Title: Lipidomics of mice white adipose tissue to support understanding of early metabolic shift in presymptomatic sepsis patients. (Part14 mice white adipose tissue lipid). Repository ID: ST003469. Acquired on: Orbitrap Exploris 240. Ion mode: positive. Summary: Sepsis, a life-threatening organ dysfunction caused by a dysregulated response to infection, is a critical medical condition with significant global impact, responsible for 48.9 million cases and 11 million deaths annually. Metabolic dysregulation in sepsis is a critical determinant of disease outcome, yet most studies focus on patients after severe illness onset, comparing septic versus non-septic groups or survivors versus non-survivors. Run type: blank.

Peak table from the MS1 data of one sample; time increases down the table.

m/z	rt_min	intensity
331.916	0.55	5.8e4
608.386	0.56	1.5e5
652.412	0.56	1.3e5
278.893	0.56	7.1e4
500.839	0.56	5.6e4
335.126	0.56	5.5e4
696.439	0.56	5.4e4
327.201	0.57	2.3e5
245.100	0.57	2.1e5
564.359	0.57	2.0e5
371.241	0.57	2.0e5
362.926	0.57	1.9e5
566.889	0.57	1.9e5
257.101	0.57	1.7e5
305.157	0.57	1.6e5
412.210	0.57	1.5e5
560.872	0.57	1.4e5
492.885	0.57	1.4e5
235.119	0.57	1.3e5
214.141	0.57	1.2e5
325.173	0.57	1.2e5
356.909	0.57	1.1e5
231.084	0.57	9.8e4
696.847	0.57	9.5e4
371.227	0.57	9.4e4
275.111	0.57	9.1e4
254.161	0.57	8.1e4
267.131	0.57	7.1e4
420.885	0.57	6.2e4
446.259	0.57	4.9e4
424.897	0.58	2.0e5
317.138	0.58	1.9e5
319.199	0.58	1.8e5
267.077	0.58	1.4e5
300.202	0.58	1.4e5
628.859	0.58	1.1e5
210.110	0.58	1.1e5
316.212	0.58	8.3e4
272.944	0.58	6.4e4
284.207	0.58	5.0e4
